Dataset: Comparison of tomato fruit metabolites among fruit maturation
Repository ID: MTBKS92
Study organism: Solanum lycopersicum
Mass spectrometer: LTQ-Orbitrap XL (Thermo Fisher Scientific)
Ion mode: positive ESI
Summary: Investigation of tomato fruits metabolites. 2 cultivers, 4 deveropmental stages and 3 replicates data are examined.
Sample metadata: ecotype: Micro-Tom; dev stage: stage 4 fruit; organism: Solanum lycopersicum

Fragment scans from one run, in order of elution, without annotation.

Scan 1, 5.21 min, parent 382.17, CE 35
- mz=219.64 int=999

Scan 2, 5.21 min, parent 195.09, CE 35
- mz=194.56 int=999
- mz=195.57 int=84

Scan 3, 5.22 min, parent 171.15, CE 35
- mz=170.63 int=999

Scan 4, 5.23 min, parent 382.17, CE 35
- mz=219.63 int=999

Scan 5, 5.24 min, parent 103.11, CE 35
- mz=102.51 int=999
- mz=103.51 int=313

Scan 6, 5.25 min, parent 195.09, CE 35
- mz=194.58 int=999

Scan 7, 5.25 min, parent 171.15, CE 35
- mz=170.66 int=999
- mz=171.61 int=14

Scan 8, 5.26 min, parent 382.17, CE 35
- mz=219.61 int=999

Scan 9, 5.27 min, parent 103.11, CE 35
- mz=102.51 int=999
- mz=103.52 int=280

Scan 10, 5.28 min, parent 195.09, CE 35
- mz=194.61 int=999

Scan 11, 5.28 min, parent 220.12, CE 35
- mz=208.86 int=999
- mz=218.09 int=561

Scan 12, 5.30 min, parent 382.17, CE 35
- mz=219.64 int=999

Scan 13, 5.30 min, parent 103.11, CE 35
- mz=102.54 int=999
- mz=103.55 int=236

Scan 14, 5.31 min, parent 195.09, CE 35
- mz=152.82 int=999

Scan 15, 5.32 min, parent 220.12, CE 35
- mz=184.92 int=232
- mz=201.76 int=456
- mz=202.78 int=999
- mz=216.97 int=83

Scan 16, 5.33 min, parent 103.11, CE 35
- mz=102.54 int=999
- mz=103.50 int=367

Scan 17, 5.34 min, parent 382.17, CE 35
- mz=219.67 int=999

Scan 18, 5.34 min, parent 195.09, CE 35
- mz=106.85 int=999

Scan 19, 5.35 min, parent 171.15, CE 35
- mz=110.98 int=999

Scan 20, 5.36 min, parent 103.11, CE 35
- mz=102.50 int=999
- mz=103.42 int=364

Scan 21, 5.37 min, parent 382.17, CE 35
- mz=219.62 int=999

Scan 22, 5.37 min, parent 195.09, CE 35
- mz=194.63 int=999

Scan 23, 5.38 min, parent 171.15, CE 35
- mz=170.65 int=999
- mz=171.64 int=26

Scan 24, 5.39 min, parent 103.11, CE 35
- mz=102.50 int=999
- mz=103.54 int=329

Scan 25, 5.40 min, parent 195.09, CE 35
- mz=194.64 int=999

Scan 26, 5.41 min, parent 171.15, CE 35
- mz=170.66 int=999

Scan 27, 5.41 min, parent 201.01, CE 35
- mz=183.83 int=999
- mz=198.00 int=311

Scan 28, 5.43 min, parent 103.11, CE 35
- mz=102.49 int=999
- mz=103.58 int=255

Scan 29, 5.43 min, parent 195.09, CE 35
- mz=176.78 int=999

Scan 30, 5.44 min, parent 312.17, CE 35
- mz=132.55 int=359
- mz=293.57 int=184
- mz=294.42 int=999
- mz=312.47 int=360

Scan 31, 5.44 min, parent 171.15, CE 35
- mz=170.65 int=999

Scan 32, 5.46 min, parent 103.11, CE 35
- mz=102.53 int=999
- mz=103.60 int=289

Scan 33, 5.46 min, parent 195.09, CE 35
- mz=153.06 int=999

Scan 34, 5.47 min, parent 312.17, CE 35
- mz=132.62 int=338
- mz=294.36 int=999

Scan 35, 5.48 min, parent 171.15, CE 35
- mz=170.65 int=999
- mz=171.64 int=18

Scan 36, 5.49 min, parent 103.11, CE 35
- mz=102.51 int=999
- mz=103.57 int=265

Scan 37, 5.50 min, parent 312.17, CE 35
- mz=132.64 int=340
- mz=293.07 int=31
- mz=294.39 int=999
- mz=312.55 int=148

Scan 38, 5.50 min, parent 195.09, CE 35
- mz=194.61 int=999

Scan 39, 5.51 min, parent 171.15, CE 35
- mz=170.67 int=999

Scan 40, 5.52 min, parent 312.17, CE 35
- mz=132.58 int=490
- mz=292.70 int=51
- mz=293.82 int=254
- mz=294.60 int=999

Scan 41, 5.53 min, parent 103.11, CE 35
- mz=102.52 int=999
- mz=103.51 int=272

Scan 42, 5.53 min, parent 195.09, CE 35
- mz=122.90 int=506
- mz=185.93 int=999

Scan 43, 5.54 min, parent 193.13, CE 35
- mz=192.72 int=999
- mz=193.60 int=29

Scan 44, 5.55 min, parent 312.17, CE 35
- mz=132.60 int=398
- mz=293.61 int=167
- mz=294.41 int=999

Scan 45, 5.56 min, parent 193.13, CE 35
- mz=192.71 int=999

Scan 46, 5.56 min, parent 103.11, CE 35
- mz=102.53 int=999
- mz=103.53 int=319

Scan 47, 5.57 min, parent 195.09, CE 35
- mz=194.62 int=999

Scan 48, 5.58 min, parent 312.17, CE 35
- mz=132.62 int=374
- mz=179.80 int=27
- mz=293.62 int=205
- mz=294.42 int=999
- mz=312.55 int=161

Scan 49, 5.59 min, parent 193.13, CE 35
- mz=174.82 int=999
- mz=176.85 int=138

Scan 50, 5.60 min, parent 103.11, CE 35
- mz=102.49 int=999
- mz=103.60 int=291

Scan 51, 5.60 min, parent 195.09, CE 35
- mz=194.65 int=999

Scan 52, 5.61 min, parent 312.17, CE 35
- mz=132.62 int=448
- mz=293.57 int=118
- mz=294.39 int=999
- mz=312.55 int=108

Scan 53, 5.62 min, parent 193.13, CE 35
- mz=175.92 int=999

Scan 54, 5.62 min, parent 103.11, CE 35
- mz=102.47 int=999
- mz=103.55 int=351

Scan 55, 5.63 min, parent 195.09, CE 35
- mz=194.63 int=999

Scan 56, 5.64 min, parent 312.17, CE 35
- mz=132.61 int=456
- mz=293.18 int=95
- mz=293.83 int=203
- mz=294.44 int=999
- mz=312.46 int=160

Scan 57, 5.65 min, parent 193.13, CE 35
- mz=175.81 int=999
- mz=184.94 int=238

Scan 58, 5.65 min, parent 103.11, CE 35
- mz=102.54 int=999
- mz=103.58 int=283

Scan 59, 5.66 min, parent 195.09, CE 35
- mz=194.61 int=999

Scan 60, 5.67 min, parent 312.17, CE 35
- mz=132.61 int=358
- mz=293.40 int=69
- mz=294.39 int=999

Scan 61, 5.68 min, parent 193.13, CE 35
- mz=192.67 int=999

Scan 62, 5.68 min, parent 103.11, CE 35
- mz=102.53 int=999
- mz=103.58 int=236

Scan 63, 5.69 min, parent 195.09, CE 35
- mz=152.88 int=423
- mz=161.81 int=999
- mz=193.09 int=434

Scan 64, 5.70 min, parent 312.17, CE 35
- mz=132.56 int=427
- mz=293.73 int=209
- mz=294.48 int=999
- mz=312.54 int=91

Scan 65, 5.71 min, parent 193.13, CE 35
- mz=174.79 int=999

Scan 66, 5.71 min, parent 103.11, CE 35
- mz=102.52 int=999
- mz=103.61 int=265

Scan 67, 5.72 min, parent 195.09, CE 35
- mz=138.82 int=995
- mz=150.83 int=999

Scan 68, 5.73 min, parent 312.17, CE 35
- mz=132.57 int=382
- mz=293.69 int=171
- mz=294.51 int=999

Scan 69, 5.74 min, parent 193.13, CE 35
- mz=174.80 int=999

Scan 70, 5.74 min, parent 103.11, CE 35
- mz=102.47 int=999
- mz=103.53 int=286

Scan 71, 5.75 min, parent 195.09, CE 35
- mz=194.60 int=999

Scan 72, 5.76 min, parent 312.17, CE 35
- mz=132.57 int=447
- mz=293.67 int=153
- mz=294.52 int=999

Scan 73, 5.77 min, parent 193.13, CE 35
- mz=167.91 int=999

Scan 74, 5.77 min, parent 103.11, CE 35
- mz=102.53 int=999
- mz=103.59 int=274

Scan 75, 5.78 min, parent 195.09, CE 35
- mz=194.61 int=999

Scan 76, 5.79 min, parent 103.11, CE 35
- mz=102.53 int=999
- mz=103.53 int=319

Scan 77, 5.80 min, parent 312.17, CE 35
- mz=132.62 int=378
- mz=292.07 int=21
- mz=293.88 int=343
- mz=294.53 int=999

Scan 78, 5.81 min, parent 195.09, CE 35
- mz=194.64 int=999

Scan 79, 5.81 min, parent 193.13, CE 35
- mz=192.66 int=999

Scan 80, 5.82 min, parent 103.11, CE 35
- mz=102.50 int=999
- mz=103.46 int=354

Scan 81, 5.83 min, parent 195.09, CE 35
- mz=134.82 int=77
- mz=174.19 int=999

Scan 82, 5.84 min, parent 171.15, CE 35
- mz=170.65 int=999

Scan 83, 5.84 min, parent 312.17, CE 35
- mz=132.55 int=352
- mz=293.19 int=165
- mz=294.33 int=999
- mz=295.03 int=23
- mz=312.53 int=847

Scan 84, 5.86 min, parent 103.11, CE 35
- mz=102.50 int=999

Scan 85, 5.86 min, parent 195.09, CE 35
- mz=194.65 int=999

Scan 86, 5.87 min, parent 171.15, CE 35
- mz=134.92 int=999

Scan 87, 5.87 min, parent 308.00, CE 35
- mz=154.95 int=76
- mz=205.79 int=42
- mz=234.86 int=151
- mz=247.74 int=114
- mz=262.13 int=148
- mz=262.78 int=148
- mz=270.93 int=108
- mz=271.94 int=288
- mz=272.82 int=69
- mz=290.71 int=999

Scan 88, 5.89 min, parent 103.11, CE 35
- mz=102.47 int=999
- mz=103.50 int=364

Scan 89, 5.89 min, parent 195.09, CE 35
- mz=194.64 int=999

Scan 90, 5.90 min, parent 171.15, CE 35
- mz=142.88 int=706
- mz=168.81 int=999

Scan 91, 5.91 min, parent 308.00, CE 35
- mz=253.73 int=236
- mz=262.75 int=987
- mz=299.20 int=999

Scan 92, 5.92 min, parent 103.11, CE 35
- mz=102.49 int=999
- mz=103.51 int=296

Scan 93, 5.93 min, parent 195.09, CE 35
- mz=193.11 int=999

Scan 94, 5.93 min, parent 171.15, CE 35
- mz=170.66 int=999

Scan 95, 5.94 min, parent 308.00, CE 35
- mz=233.76 int=1
- mz=234.78 int=1
- mz=247.80 int=1
- mz=270.00 int=1
- mz=271.96 int=1
- mz=277.91 int=1
- mz=281.35 int=1
- mz=307.61 int=999

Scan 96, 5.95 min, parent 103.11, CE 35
- mz=102.47 int=999
- mz=103.50 int=426

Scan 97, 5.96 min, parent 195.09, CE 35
- mz=176.87 int=999

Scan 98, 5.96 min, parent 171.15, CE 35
- mz=170.62 int=999
- mz=171.63 int=21

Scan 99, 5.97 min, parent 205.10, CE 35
- mz=204.54 int=999

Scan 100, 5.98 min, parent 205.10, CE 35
- mz=178.78 int=999

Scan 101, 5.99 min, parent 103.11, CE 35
- mz=102.55 int=999
- mz=103.55 int=241

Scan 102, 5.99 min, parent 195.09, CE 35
- mz=176.83 int=999

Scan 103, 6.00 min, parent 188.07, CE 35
- mz=187.77 int=999

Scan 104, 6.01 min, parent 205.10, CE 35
- mz=188.88 int=999

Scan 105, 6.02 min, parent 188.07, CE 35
- mz=170.09 int=1
- mz=187.76 int=999

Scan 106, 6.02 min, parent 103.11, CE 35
- mz=102.52 int=999
- mz=103.60 int=280

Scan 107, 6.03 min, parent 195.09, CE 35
- mz=194.60 int=999

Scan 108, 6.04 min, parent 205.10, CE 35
- mz=204.66 int=999

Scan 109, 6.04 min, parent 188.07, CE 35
- mz=169.94 int=1
- mz=187.69 int=999

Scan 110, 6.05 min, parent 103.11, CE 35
- mz=102.56 int=999

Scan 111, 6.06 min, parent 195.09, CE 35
- mz=194.62 int=999

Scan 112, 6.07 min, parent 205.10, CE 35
- mz=204.61 int=999

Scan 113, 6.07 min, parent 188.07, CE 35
- mz=187.71 int=999

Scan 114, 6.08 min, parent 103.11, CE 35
- mz=102.47 int=999
- mz=103.59 int=299

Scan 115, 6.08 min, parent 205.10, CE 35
- mz=205.59 int=999

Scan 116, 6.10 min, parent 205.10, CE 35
- mz=204.63 int=999

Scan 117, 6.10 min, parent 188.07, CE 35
- mz=187.74 int=999

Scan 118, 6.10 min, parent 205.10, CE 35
- mz=196.24 int=999
